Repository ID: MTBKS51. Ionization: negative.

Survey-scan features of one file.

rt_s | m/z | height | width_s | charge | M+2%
1001 | 891.670 | 7.8e1 | 9 | - | -
1001 | 468.327 | 5.0e1 | 7 | - | -
1001 | 1021.686 | 4.4e1 | 13 | - | -
1001 | 668.505 | 3.7e1 | 4 | - | -
1001 | 821.605 | 3.7e1 | 4 | - | -
1001 | 792.580 | 3.2e1 | 3 | - | -
1001 | 955.664 | 2.4e1 | 4 | - | -
1001 | 525.431 | 2.3e1 | 5 | - | -
1001 | 961.683 | 2.2e1 | 3 | - | -
1001 | 796.404 | 2.0e1 | 3 | - | -
1002 | 803.580 | 8.1e1 | 7 | - | -
1002 | 801.595 | 7.7e1 | 3 | - | -
1002 | 920.662 | 5.1e1 | 5 | - | -
1002 | 747.509 | 4.2e1 | 3 | - | -
1002 | 125.901 | 2.8e1 | 18 | - | -
1002 | 950.657 | 2.5e1 | 6 | - | -
1002 | 836.585 | 2.3e1 | 4 | - | -
1002 | 884.638 | 2.1e1 | 3 | - | -
1002 | 774.580 | 5.6e1 | 5 | - | -
1003 | 904.668 | 8.1e1 | 14 | - | -
1003 | 1023.702 | 2.9e1 | 3 | - | -
1003 | 1007.667 | 2.5e1 | 5 | - | -
1003 | 654.476 | 2.2e1 | 6 | - | -
1003 | 695.516 | 1.1e2 | 13 | 1 | -
1003 | 801.584 | 6.1e1 | 5 | - | -
1003 | 844.591 | 5.9e1 | 10 | - | -
1003 | 849.598 | 3.8e1 | 10 | - | -
1003 | 979.673 | 3.0e1 | 5 | - | -
1004 | 694.522 | 8.4e1 | 11 | - | -
1004 | 686.493 | 7.6e1 | 4 | - | -
1004 | 349.237 | 6.2e1 | 10 | - | -
1004 | 575.449 | 5.7e1 | 12 | - | -
1004 | 136.990 | 4.3e1 | 4 | - | -
1004 | 897.618 | 2.9e1 | 10 | - | -
1004 | 519.459 | 2.1e1 | 5 | - | -
1004 | 479.321 | 7.2e1 | 5 | - | -
1004 | 727.519 | 6.5e1 | 5 | - | -
1004 | 791.575 | 5.9e1 | 4 | - | -
1004 | 496.330 | 5.6e1 | 2 | - | -
1004 | 935.674 | 4.9e1 | 4 | - | -
1004 | 703.517 | 3.6e1 | 6 | - | -
1004 | 1005.698 | 2.5e1 | 3 | - | -
1004 | 595.459 | 1.8e1 | 4 | - | -
1005 | 819.597 | 7.0e1 | 11 | - | -
1005 | 900.666 | 5.0e1 | 4 | - | -
1005 | 879.628 | 4.2e1 | 9 | - | -
1005 | 245.154 | 3.2e1 | 6 | - | -
1005 | 870.608 | 3.1e1 | 8 | - | -
1005 | 541.427 | 7.4e1 | 8 | 1 | -
1005 | 891.652 | 7.4e1 | 13 | - | -
1005 | 932.669 | 7.0e1 | 13 | - | -
1005 | 855.610 | 5.4e1 | 12 | - | -
1005 | 117.924 | 4.7e1 | 20 | - | -
1005 | 612.422 | 3.8e1 | 5 | - | -
1005 | 713.185 | 3.8e1 | 9 | - | -
1005 | 739.568 | 3.5e1 | 4 | - | -
1005 | 724.544 | 3.4e1 | 5 | - | -
1005 | 406.278 | 3.0e1 | 8 | - | -
1005 | 200.858 | 2.6e1 | 5 | - | -
1005 | 545.483 | 2.3e1 | 6 | - | -
1006 | 523.350 | 3.9e1 | 3 | - | -
1006 | 866.583 | 3.4e1 | 6 | - | -
1006 | 519.472 | 1.9e1 | 5 | - | -
1006 | 527.441 | 1.1e2 | 13 | - | -
1006 | 848.613 | 6.4e1 | 12 | - | -
1006 | 731.516 | 4.9e1 | 8 | - | -
1006 | 793.593 | 3.7e1 | 8 | - | -
1006 | 561.514 | 3.1e1 | 5 | - | -
1007 | 913.610 | 1.1e2 | 6 | - | -
1007 | 795.591 | 5.4e1 | 14 | 1 | -
1007 | 689.478 | 4.4e1 | 5 | - | -
1007 | 827.599 | 4.0e1 | 11 | - | -
1007 | 1023.719 | 3.8e1 | 3 | - | -
1007 | 952.635 | 3.6e1 | 6 | - | -
1007 | 842.598 | 2.7e1 | 3 | - | -
1007 | 718.940 | 1.5e1 | 3 | - | -
1007 | 725.549 | 9.9e1 | 7 | - | -
1007 | 912.598 | 3.6e1 | 5 | - | -
1007 | 806.615 | 3.5e1 | 10 | - | -
1007 | 542.437 | 3.3e1 | 3 | - | -
1008 | 741.494 | 3.6e1 | 5 | - | -
1008 | 923.645 | 3.5e1 | 10 | - | -
1008 | 710.559 | 2.7e1 | 4 | - | -
1008 | 579.468 | 2.6e1 | 6 | - | -
1008 | 695.532 | 8.4e1 | 7 | - | -
1008 | 613.460 | 7.4e1 | 5 | - | -
1008 | 729.514 | 5.1e1 | 8 | - | -
1008 | 728.502 | 5.1e1 | 5 | - | -
1008 | 747.547 | 3.7e1 | 3 | - | -
1008 | 609.489 | 2.7e1 | 9 | - | -
1009 | 843.599 | 9.7e1 | 20 | - | -
1009 | 819.611 | 8.9e1 | 6 | - | -
1009 | 949.658 | 5.4e1 | 4 | - | -
1009 | 797.582 | 5.3e1 | 13 | - | -
1009 | 791.558 | 5.3e1 | 6 | - | -
1009 | 862.618 | 4.3e1 | 8 | - | -
1009 | 605.514 | 3.7e1 | 4 | - | -
1009 | 782.597 | 1.7e1 | 3 | - | -
1010 | 693.533 | 1.1e2 | 4 | - | -
1010 | 453.339 | 3.9e1 | 3 | - | -
